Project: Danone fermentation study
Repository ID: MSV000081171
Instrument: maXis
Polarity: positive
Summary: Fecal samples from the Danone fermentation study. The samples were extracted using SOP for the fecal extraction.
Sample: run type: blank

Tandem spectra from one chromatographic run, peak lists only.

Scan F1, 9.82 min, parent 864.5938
data = {158.9613: 61, 177.1349: 56, 216.9307: 173, 226.9493: 500, 252.8764: 103, 272.7994: 67, 286.9846: 63, 294.9390: 126, 362.9245: 87, 388.9325: 95, 430.9073: 68, 499.9059: 50, 533.2518: 53, 557.8979: 50, 558.8602: 75, 624.7929: 52, 703.2839: 53, 747.1651: 52, 797.6249: 50, 802.8597: 49, 841.5971: 313, 841.9260: 161, 842.2477: 267, 842.5941: 70, 845.2497: 80, 855.2039: 52, 860.1306: 53, 860.2434: 126, 860.5851: 268, 860.8002: 53, 860.9155: 553, 861.2670: 313, 861.5312: 54, 861.6179: 123, 862.1140: 81, 864.6005: 1000}

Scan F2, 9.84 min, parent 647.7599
data = {81.0320: 26, 87.0440: 47, 90.9757: 30, 158.9623: 35, 226.9477: 26, 236.0590: 21, 337.1075: 207, 362.9228: 34, 451.9189: 22, 473.2706: 26, 601.4203: 24, 612.3927: 25, 632.4234: 28, 643.5618: 23, 646.1084: 59, 647.7580: 1000}

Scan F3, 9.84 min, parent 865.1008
data = {91.9794: 37, 158.9635: 119, 216.9307: 43, 226.9529: 271, 228.9481: 43, 253.8775: 36, 298.9716: 51, 320.9475: 42, 354.8982: 48, 362.9279: 154, 422.8812: 44, 430.8667: 41, 533.2560: 51, 566.8927: 42, 593.2566: 45, 593.2917: 62, 688.8563: 48, 784.5490: 39, 822.2659: 41, 841.5751: 132, 841.8118: 47, 841.9212: 272, 842.2358: 110, 842.5944: 62, 842.9097: 77, 860.3593: 53, 860.5663: 68, 860.9186: 172, 861.2656: 149, 861.6061: 159, 861.9189: 66, 862.1266: 48, 862.2695: 100, 862.5928: 64, 863.5807: 189, 865.1011: 1000}

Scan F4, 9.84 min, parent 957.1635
data = {87.0428: 297, 145.0791: 123, 158.9706: 166, 226.9498: 594, 255.1649: 158, 257.0408: 110, 294.9373: 128, 352.8953: 99, 371.2450: 96, 399.2310: 110, 445.2837: 104, 533.3293: 102, 583.8756: 104, 589.8717: 107, 707.4592: 128, 719.5154: 96, 777.5368: 99, 787.8543: 99, 873.1218: 131, 899.5981: 187, 907.6057: 203, 909.1234: 115, 914.1389: 131, 924.9232: 102, 925.0825: 99, 936.6359: 941, 937.1428: 1000, 937.6415: 463, 938.1704: 257, 938.6531: 115, 953.6596: 144, 955.6063: 120, 957.1644: 444}

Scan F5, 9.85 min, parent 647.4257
data = {81.0300: 32, 87.0461: 45, 158.9633: 31, 200.1218: 42, 215.1530: 31, 322.3422: 21, 334.8877: 32, 337.1081: 229, 338.1154: 33, 591.3425: 21, 611.4016: 30, 618.1160: 19, 632.4224: 23, 637.7408: 19, 638.8078: 18, 644.4503: 18, 645.4847: 22, 645.7732: 51, 647.4293: 1000}

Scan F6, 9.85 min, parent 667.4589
data = {90.9756: 152, 158.9615: 308, 203.1237: 53, 216.9191: 64, 226.8807: 50, 226.9525: 697, 294.9381: 100, 362.9314: 413, 363.9079: 67, 430.9114: 157, 460.8757: 59, 498.9047: 95, 603.4177: 63, 605.6597: 51, 621.4593: 61, 647.4236: 257, 647.6650: 66, 647.7645: 72, 648.0929: 61, 648.4272: 69, 648.7853: 50, 656.8060: 50, 665.4545: 51, 665.5706: 69, 665.6196: 69, 665.9581: 83, 667.4599: 1000}

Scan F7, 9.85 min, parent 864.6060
data = {131.0359: 49, 158.9639: 189, 175.1331: 39, 200.9352: 49, 218.9204: 52, 226.9517: 362, 229.0292: 43, 294.9380: 82, 304.1659: 50, 320.8672: 103, 353.8125: 43, 383.9534: 42, 443.3354: 56, 458.1310: 40, 508.6815: 42, 556.8693: 97, 558.8367: 58, 585.0372: 52, 593.2711: 64, 660.8109: 45, 813.9109: 43, 841.5905: 283, 841.9136: 384, 842.2571: 305, 842.5911: 103, 842.9092: 72, 843.2591: 49, 860.2516: 152, 860.5999: 216, 860.9205: 401, 861.2592: 104, 861.7652: 65, 861.9262: 128, 862.6288: 45, 862.6926: 43, 864.5998: 1000}

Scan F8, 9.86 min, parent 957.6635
data = {90.9771: 187, 158.9636: 261, 204.1313: 115, 226.9510: 1000, 341.1967: 110, 352.7997: 110, 362.9234: 102, 430.9252: 169, 457.2769: 120, 624.8456: 120, 651.8614: 95, 692.8435: 128, 741.4890: 118, 858.5676: 118, 871.4390: 138, 872.6025: 138, 899.7715: 92, 907.6179: 123, 914.1276: 125, 936.6428: 680, 937.1423: 956, 937.5609: 146, 937.6390: 499, 938.1455: 248, 938.3173: 141, 953.1400: 146, 954.6834: 92, 954.7407: 95, 955.3071: 95, 955.6176: 141, 955.9512: 120, 957.6725: 601}

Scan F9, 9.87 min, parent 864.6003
data = {131.0375: 41, 158.9620: 57, 216.9229: 50, 226.9506: 357, 260.1764: 42, 352.8103: 64, 352.8876: 69, 362.9283: 91, 422.8796: 42, 430.9164: 47, 479.1707: 45, 593.2734: 47, 720.7873: 42, 783.1710: 52, 789.1406: 52, 797.6520: 42, 841.2314: 59, 841.5883: 242, 841.9141: 131, 842.2319: 161, 842.5894: 69, 842.9282: 108, 843.5606: 59, 844.0793: 74, 860.2433: 73, 860.5844: 281, 860.9221: 386, 861.2489: 310, 861.5865: 265, 861.6625: 87, 861.7234: 84, 861.9272: 125, 862.5466: 60, 862.6473: 61, 862.9849: 42, 864.5988: 1000}

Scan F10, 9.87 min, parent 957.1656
data = {87.0425: 135, 90.9774: 119, 158.9664: 119, 183.1009: 82, 184.8838: 115, 226.9517: 648, 240.9398: 74, 243.9430: 84, 359.1754: 74, 362.9284: 180, 430.9119: 135, 583.9038: 94, 591.3640: 92, 651.8597: 96, 689.4505: 74, 752.8493: 104, 761.5608: 74, 787.8408: 98, 879.6158: 94, 914.0923: 88, 930.6365: 86, 936.6409: 391, 937.1406: 1000, 937.6439: 421, 938.1445: 92, 948.0213: 78, 953.6613: 86, 954.6808: 172, 955.6308: 112, 957.1717: 511}

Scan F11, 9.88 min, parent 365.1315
data = {90.9769: 184, 91.9796: 9, 92.9779: 11, 158.9635: 205, 159.0012: 9, 161.9252: 8, 166.1235: 14, 176.9735: 11, 226.9515: 226, 227.0056: 9, 227.9541: 42, 228.9540: 10, 229.0025: 23, 230.9862: 8, 243.0976: 14, 244.1031: 9, 296.9795: 9, 298.9707: 8, 362.8518: 9, 363.2073: 14, 363.2485: 30, 365.1353: 1000}

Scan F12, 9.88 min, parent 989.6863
data = {87.0431: 82, 90.9620: 55, 135.0019: 53, 158.9661: 260, 226.9520: 537, 233.1507: 59, 265.9484: 70, 294.9331: 61, 311.9287: 59, 312.9895: 72, 329.1876: 68, 336.9270: 59, 352.8929: 84, 378.8570: 86, 385.1177: 55, 430.9135: 174, 447.9114: 154, 463.1364: 57, 472.9565: 61, 524.8365: 59, 571.0038: 55, 603.4226: 61, 690.4589: 55, 719.8401: 66, 724.8323: 61, 748.1630: 66, 788.8503: 66, 841.5895: 72, 842.5771: 72, 959.6480: 353, 960.1381: 469, 960.6559: 227, 961.1433: 162, 985.4670: 61, 986.7366: 78, 989.6932: 1000}

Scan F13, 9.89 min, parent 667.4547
data = {90.9768: 41, 158.9646: 97, 175.1326: 27, 226.9476: 352, 227.9528: 27, 267.1920: 26, 294.9351: 76, 362.9246: 347, 409.7725: 35, 429.2828: 25, 430.9118: 222, 432.9219: 29, 498.8949: 25, 563.3746: 29, 646.4487: 28, 647.4339: 56, 647.7127: 26, 647.7477: 29, 648.1053: 27, 660.1263: 25, 664.4651: 36, 665.5738: 31, 665.6601: 26, 665.9540: 65, 667.4531: 1000}

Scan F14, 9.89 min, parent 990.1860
data = {90.9765: 49, 115.0770: 43, 133.0035: 59, 158.9619: 74, 171.1717: 45, 216.9246: 104, 226.9502: 635, 227.9614: 45, 243.9453: 92, 271.1525: 53, 336.8403: 53, 352.7982: 53, 362.9275: 56, 372.2570: 59, 430.9131: 53, 467.1031: 53, 498.9047: 53, 526.8592: 53, 566.8779: 58, 582.7990: 63, 599.0016: 45, 683.8629: 46, 684.8094: 61, 871.4946: 49, 902.0938: 79, 959.6315: 302, 960.1431: 427, 960.6494: 284, 960.7209: 86, 961.1686: 97, 966.1719: 63, 983.8253: 46, 987.0311: 51, 988.5722: 63, 988.6716: 596, 990.1887: 1000}

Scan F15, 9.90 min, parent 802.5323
data = {101.1000: 71, 136.1103: 84, 158.9633: 237, 226.9515: 1000, 227.9551: 80, 362.8951: 82, 362.9284: 198, 363.0319: 73, 363.9343: 76, 365.1337: 69, 393.2437: 65, 427.1292: 69, 430.9120: 396, 431.9257: 69, 475.8900: 67, 498.9032: 390, 662.9089: 65, 732.9833: 69, 737.5923: 67, 756.0226: 63, 759.5201: 75, 764.9678: 63, 782.3055: 67, 782.8660: 110, 783.1477: 69, 783.5405: 380, 783.8827: 569, 784.2120: 171, 784.5361: 206, 799.4088: 96, 799.4847: 69, 799.5247: 127, 799.6594: 92, 800.5480: 202, 800.6044: 73, 802.5428: 386}

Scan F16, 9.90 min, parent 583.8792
data = {90.9758: 220, 158.9249: 110, 158.9639: 291, 182.8968: 106, 185.8905: 115, 189.1443: 137, 201.9638: 159, 216.9176: 172, 226.9525: 489, 243.9415: 255, 276.9328: 119, 286.1121: 110, 294.9374: 172, 315.1879: 119, 320.8654: 207, 326.9999: 119, 365.0105: 115, 380.9051: 119, 447.2799: 181, 447.8949: 163, 449.9979: 119, 512.9976: 145, 519.2604: 141, 554.3660: 115, 559.3793: 154, 560.9743: 123, 581.8430: 159, 582.3629: 1000, 583.8823: 154}

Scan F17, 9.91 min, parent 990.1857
data = {140.0726: 49, 158.9636: 221, 174.9530: 48, 194.0916: 48, 226.9531: 298, 243.9386: 72, 252.8745: 49, 263.0721: 46, 291.1396: 49, 301.1678: 46, 341.0260: 51, 362.9265: 153, 379.9186: 58, 410.8646: 46, 430.9028: 69, 498.8999: 61, 668.4441: 51, 682.8961: 44, 692.7567: 49, 715.8240: 51, 803.1695: 54, 842.2609: 44, 871.8289: 69, 888.4158: 54, 959.5634: 57, 959.6351: 230, 960.0075: 54, 960.1450: 279, 960.6457: 135, 961.1547: 178, 987.2394: 81, 987.6746: 51, 987.7194: 69, 988.6004: 49, 988.6642: 285, 990.1801: 1000}

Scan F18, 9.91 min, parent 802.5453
data = {90.9770: 79, 158.9633: 364, 200.9492: 104, 226.9494: 1000, 227.9519: 69, 231.1636: 69, 294.9444: 79, 303.2083: 94, 362.9259: 347, 389.8472: 77, 401.9441: 85, 430.9107: 406, 498.9028: 131, 531.8399: 69, 695.4940: 89, 702.8651: 69, 710.4943: 69, 735.4445: 69, 735.9293: 85, 744.8079: 69, 745.5190: 69, 759.5394: 98, 777.5200: 81, 783.5459: 195, 783.8449: 73, 783.8830: 224, 784.1958: 179, 784.5424: 245, 793.7651: 75, 798.8667: 100, 799.8578: 71, 800.0488: 96, 800.5496: 96, 800.8426: 69, 801.0413: 71, 802.5403: 599}

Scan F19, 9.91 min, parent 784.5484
data = {139.0742: 61, 158.9626: 84, 175.1335: 51, 226.9525: 229, 273.1833: 62, 383.2676: 66, 384.2760: 43, 496.3334: 67, 498.8391: 42, 583.4243: 45, 583.8926: 73, 738.5034: 46, 744.2550: 43, 754.2988: 42, 771.9286: 40, 777.5135: 60, 778.9821: 46, 781.4744: 51, 781.5353: 45, 781.8900: 102, 782.2369: 60, 782.5456: 75, 782.8473: 229, 783.0359: 101, 784.5450: 1000}

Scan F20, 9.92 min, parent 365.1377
data = {90.9770: 154, 158.9076: 7, 158.9637: 159, 162.9979: 11, 176.9678: 5, 184.8880: 15, 226.9514: 205, 227.9500: 7, 228.9450: 5, 243.0951: 18, 248.7507: 5, 252.8776: 10, 256.9131: 5, 363.1708: 14, 363.2413: 10, 365.1352: 1000}

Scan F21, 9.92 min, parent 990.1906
data = {90.9767: 71, 117.0891: 58, 135.0032: 41, 158.9626: 44, 188.0181: 38, 226.9497: 168, 255.1467: 36, 305.1599: 49, 337.0916: 43, 356.9067: 41, 362.9172: 93, 364.9830: 50, 379.9205: 56, 420.8780: 53, 430.9128: 84, 447.9043: 53, 498.8316: 39, 756.8089: 40, 771.0104: 38, 901.5829: 56, 903.1156: 56, 914.6497: 38, 923.7747: 45, 936.6536: 61, 959.6427: 329, 960.1404: 80, 960.6533: 137, 961.1381: 40, 961.6525: 48, 965.6475: 56, 972.6751: 38, 986.6413: 45, 988.2222: 41, 988.4504: 75, 988.6710: 369, 990.1838: 1000}

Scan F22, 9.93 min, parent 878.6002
data = {200.9553: 142, 218.9163: 110, 226.9497: 542, 233.1871: 83, 243.9404: 105, 362.9229: 78, 371.9072: 80, 430.9217: 125, 447.9080: 83, 448.3255: 80, 467.3452: 80, 498.8991: 110, 586.8213: 75, 730.8002: 102, 741.6579: 78, 811.6316: 112, 820.7123: 93, 844.0559: 80, 845.0734: 105, 855.5878: 127, 856.0830: 193, 856.5935: 165, 860.2509: 120, 860.5716: 100, 860.9191: 157, 861.2388: 120, 861.6020: 160, 871.1050: 80, 874.2188: 120, 874.6068: 162, 875.6254: 272, 875.6974: 125, 875.7377: 107, 876.6441: 127, 876.9392: 150, 878.5996: 1000}

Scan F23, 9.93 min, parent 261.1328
data = {90.9775: 111, 128.0581: 21, 188.1241: 27, 189.0901: 48, 244.1202: 44, 261.1305: 1000}

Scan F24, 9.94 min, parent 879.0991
data = {99.0824: 64, 101.0715: 58, 206.1387: 49, 226.9476: 181, 286.9584: 46, 295.9473: 53, 362.9210: 45, 371.2522: 59, 474.9472: 49, 485.8407: 62, 545.4008: 53, 559.5187: 89, 563.3924: 46, 608.8719: 73, 801.0441: 45, 820.5235: 59, 826.5355: 61, 832.2282: 62, 843.5739: 58, 844.0466: 56, 845.0639: 45, 852.5843: 59, 855.6190: 123, 856.1000: 68, 857.0834: 45, 858.0449: 50, 860.2659: 141, 860.5717: 73, 860.9234: 119, 861.2508: 79, 875.7176: 55, 875.7654: 49, 876.5988: 119, 876.9205: 76, 877.5041: 52, 879.1004: 1000}

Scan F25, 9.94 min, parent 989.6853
data = {145.0833: 28, 158.9622: 50, 162.9984: 28, 216.9268: 40, 226.9532: 259, 243.9436: 56, 293.9763: 34, 294.9452: 43, 362.9251: 125, 365.1579: 27, 430.9159: 32, 447.9012: 51, 462.1703: 30, 495.2740: 27, 498.8749: 44, 498.9073: 29, 651.1147: 39, 685.4066: 45, 784.5525: 29, 822.8268: 27, 858.2498: 26, 937.6555: 29, 959.6365: 87, 960.1349: 65, 960.2261: 43, 962.9677: 34, 965.6880: 61, 966.1500: 76, 967.1509: 33, 967.6464: 33, 984.9769: 29, 986.9647: 27, 987.2263: 29, 987.3396: 29, 987.6972: 74, 989.6828: 1000}

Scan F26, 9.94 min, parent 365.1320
data = {90.9770: 177, 139.9275: 11, 141.0869: 8, 158.9630: 124, 184.8887: 12, 190.0201: 8, 192.0745: 8, 197.9857: 18, 226.9502: 273, 228.9521: 14, 243.0672: 8, 243.1001: 6, 254.8750: 7, 268.2291: 8, 279.1276: 9, 299.1784: 7, 325.2109: 7, 362.8866: 6, 363.1729: 14, 363.2487: 24, 365.1354: 1000}

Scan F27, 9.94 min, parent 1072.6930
data = {90.9773: 115, 93.0438: 78, 149.0935: 95, 158.9644: 325, 173.0969: 63, 201.1170: 72, 217.0827: 67, 226.9512: 1000, 227.1022: 67, 262.1097: 76, 265.9696: 74, 286.8059: 65, 301.2181: 63, 327.0453: 65, 352.9048: 102, 362.9270: 299, 383.3286: 65, 430.9163: 204, 437.1685: 65, 462.8475: 63, 488.7862: 67, 498.8968: 119, 514.3895: 72, 770.8558: 80, 943.1678: 67, 988.6703: 95, 989.0946: 74, 989.1581: 167, 989.6603: 87, 990.1882: 147, 1054.9672: 69, 1068.7021: 269, 1069.2004: 349, 1069.6959: 254, 1070.2086: 262, 1072.6969: 939}

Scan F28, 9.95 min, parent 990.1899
data = {87.0490: 22, 158.9619: 24, 204.9213: 20, 216.9171: 27, 226.9528: 226, 227.9569: 29, 280.8186: 19, 362.9141: 19, 372.2500: 24, 430.9203: 55, 498.9012: 22, 516.9463: 20, 521.2071: 19, 577.9105: 20, 682.7858: 19, 783.8721: 44, 788.8314: 19, 902.5972: 28, 918.6495: 21, 937.1445: 25, 938.2143: 20, 959.6650: 41, 960.1447: 67, 965.6545: 40, 966.1627: 30, 966.6779: 19, 985.6977: 22, 986.1965: 33, 986.6840: 55, 987.2039: 76, 987.6266: 22, 987.7147: 43, 988.2280: 39, 988.5406: 49, 988.6673: 715, 990.1902: 1000}

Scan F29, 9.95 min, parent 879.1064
data = {158.9626: 131, 191.0299: 65, 200.9552: 86, 216.9272: 67, 226.9494: 390, 270.9686: 110, 294.9450: 72, 347.0081: 63, 362.9307: 143, 398.6674: 63, 430.9157: 67, 472.8959: 61, 586.9451: 82, 597.4216: 59, 608.9074: 80, 676.8897: 69, 752.8536: 63, 800.7751: 70, 822.2598: 65, 848.6439: 72, 855.5850: 179, 856.5973: 88, 858.5562: 65, 860.9110: 97, 861.5270: 67, 861.8799: 67, 869.7990: 67, 875.1589: 74, 875.5963: 131, 876.0277: 82, 876.1115: 95, 876.6241: 286, 876.9976: 76, 877.1184: 74, 877.5640: 86, 879.0960: 1000}

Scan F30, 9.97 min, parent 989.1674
data = {90.9808: 29, 226.9230: 29, 226.9517: 105, 243.9472: 20, 294.9399: 17, 313.2031: 19, 337.1120: 27, 352.8957: 63, 362.9258: 63, 376.9937: 18, 430.9068: 24, 447.8981: 18, 585.8823: 19, 651.8926: 18, 719.8618: 28, 776.5735: 18, 787.8513: 22, 936.6485: 20, 937.6483: 24, 937.9925: 17, 939.3153: 19, 942.6687: 21, 953.1260: 18, 959.6151: 30, 960.1348: 23, 965.6610: 53, 966.1636: 34, 966.6669: 39, 968.1713: 35, 979.4871: 22, 983.6032: 17, 986.1910: 69, 986.4363: 17, 986.6790: 41, 987.2025: 46, 989.1669: 1000}

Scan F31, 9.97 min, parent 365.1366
data = {90.9769: 179, 91.9809: 7, 129.9657: 6, 129.9921: 7, 158.9654: 131, 159.9720: 19, 161.0212: 10, 163.0385: 11, 163.0726: 7, 176.9777: 12, 184.8894: 8, 226.9515: 203, 228.9621: 13, 230.0117: 11, 230.9771: 6, 243.0939: 19, 244.0947: 6, 250.9011: 7, 252.8712: 11, 283.1707: 8, 298.9626: 6, 320.8959: 8, 322.9756: 11, 340.9694: 9, 362.9837: 9, 363.2384: 22, 365.1347: 1000}

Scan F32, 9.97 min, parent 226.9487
data = {83.0840: 27, 90.9765: 1000, 158.9634: 408}

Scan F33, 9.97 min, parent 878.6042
data = {110.0666: 40, 158.9648: 98, 216.9244: 61, 226.9523: 203, 252.8813: 47, 265.9637: 52, 340.0137: 41, 362.9315: 54, 399.0252: 52, 420.8949: 42, 430.9117: 44, 704.7202: 41, 797.2146: 50, 802.8715: 44, 811.6642: 37, 812.9435: 41, 822.9194: 38, 827.0781: 50, 843.5661: 158, 855.5970: 71, 856.0819: 41, 856.1187: 53, 856.5748: 66, 860.2532: 109, 861.2650: 64, 869.8545: 43, 873.6265: 38, 874.6027: 66, 875.1068: 56, 875.6136: 52, 875.7195: 102, 875.9352: 41, 876.1244: 95, 876.6578: 84, 876.9626: 43, 878.6022: 1000}

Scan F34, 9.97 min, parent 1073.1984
data = {90.9772: 41, 158.9717: 97, 212.9905: 41, 222.9716: 45, 226.9499: 394, 238.1104: 41, 249.1106: 53, 268.9594: 41, 273.1096: 41, 311.1443: 46, 362.9263: 178, 428.9125: 45, 430.9183: 131, 446.8151: 41, 447.8988: 42, 512.8516: 62, 513.3977: 64, 557.4324: 85, 558.4181: 59, 566.0493: 42, 566.8990: 83, 682.8372: 48, 770.7903: 55, 770.8618: 102, 940.0533: 77, 988.6589: 49, 989.1251: 82, 989.6812: 97, 1058.3737: 51, 1068.7030: 168, 1069.2032: 70, 1069.7213: 71, 1070.2058: 72, 1070.7115: 94, 1071.2198: 109, 1073.2074: 1000}

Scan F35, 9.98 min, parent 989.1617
data = {87.0436: 39, 90.9758: 13, 158.9625: 55, 182.1320: 14, 226.9483: 77, 346.2152: 13, 362.9233: 18, 371.2333: 13, 430.9149: 23, 447.8888: 13, 468.2193: 13, 505.8632: 15, 651.8543: 24, 678.9424: 13, 712.9683: 14, 774.5777: 13, 895.6237: 16, 929.3160: 18, 946.9024: 17, 947.3767: 14, 959.5951: 22, 959.6472: 19, 963.2744: 13, 965.6575: 42, 966.1583: 80, 966.6513: 43, 967.1552: 15, 982.2231: 13, 982.7003: 13, 983.2840: 15, 986.1824: 93, 986.4538: 21, 986.6936: 82, 987.0786: 13, 987.1688: 53, 989.1654: 1000}

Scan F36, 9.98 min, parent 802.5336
data = {124.8457: 84, 133.1024: 65, 158.9619: 313, 200.9492: 100, 216.9222: 86, 226.9493: 706, 227.9550: 129, 273.1835: 117, 293.2363: 90, 294.9362: 143, 295.9500: 76, 326.8647: 76, 342.2236: 65, 362.9294: 258, 422.8804: 65, 430.9188: 333, 498.9011: 237, 566.8922: 117, 599.8931: 76, 634.8642: 80, 736.2237: 82, 777.5280: 96, 782.8527: 139, 783.1915: 67, 783.5377: 319, 783.8647: 231, 784.2073: 409, 784.5694: 88, 789.2524: 74, 798.5139: 72, 799.5459: 86, 800.0290: 174, 800.5344: 76, 800.8991: 155, 801.0153: 74, 802.5396: 1000}

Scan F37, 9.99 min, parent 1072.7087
data = {149.0974: 46, 158.9633: 79, 226.9512: 444, 227.8730: 38, 254.9497: 37, 293.1525: 38, 337.1013: 41, 362.9296: 93, 378.9233: 40, 413.3676: 38, 430.9078: 214, 466.2458: 43, 523.0811: 37, 593.0086: 38, 662.7634: 38, 754.4243: 38, 770.8500: 63, 906.8174: 41, 940.4929: 46, 941.0420: 40, 941.3420: 39, 988.6727: 128, 989.1909: 97, 990.1912: 45, 990.7081: 73, 1008.2349: 38, 1046.7444: 40, 1063.8973: 38, 1068.7095: 102, 1069.0679: 51, 1069.2222: 82, 1069.7089: 69, 1070.1460: 45, 1070.2129: 117, 1070.7258: 116, 1072.6941: 1000}

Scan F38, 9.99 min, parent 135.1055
data = {120.0789: 301, 121.0919: 209, 135.1032: 1000}

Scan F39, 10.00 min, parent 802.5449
data = {90.9764: 63, 129.9871: 74, 136.1092: 74, 157.1222: 52, 158.9626: 214, 216.9165: 73, 226.9506: 1000, 227.9597: 96, 231.0571: 55, 305.2068: 58, 320.2222: 77, 362.9184: 109, 386.8492: 54, 430.9142: 221, 490.3512: 57, 498.8949: 262, 499.9075: 95, 566.8848: 200, 568.8879: 58, 636.8815: 54, 778.6362: 77, 781.7009: 62, 783.5486: 117, 783.8696: 402, 784.2004: 170, 784.2607: 55, 784.5533: 90, 785.1177: 54, 799.5524: 84, 800.5169: 82, 800.5696: 69, 801.0444: 71}

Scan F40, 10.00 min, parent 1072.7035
data = {90.9775: 60, 158.9637: 99, 162.1002: 33, 200.9586: 40, 226.9517: 279, 232.8863: 32, 247.1060: 32, 262.9434: 31, 289.1399: 29, 293.1545: 37, 358.9406: 32, 362.9244: 128, 384.8565: 32, 430.9178: 76, 556.8499: 35, 593.3163: 34, 660.7903: 32, 702.8480: 43, 714.7924: 29, 770.7988: 30, 770.8632: 61, 906.8420: 92, 988.6210: 30, 988.6722: 89, 989.1724: 92, 989.6697: 68, 1068.2322: 34, 1068.7079: 89, 1069.1156: 40, 1069.1992: 43, 1069.7124: 45, 1070.2201: 71, 1070.2592: 39, 1070.6340: 39, 1070.7281: 59, 1072.6967: 1000}
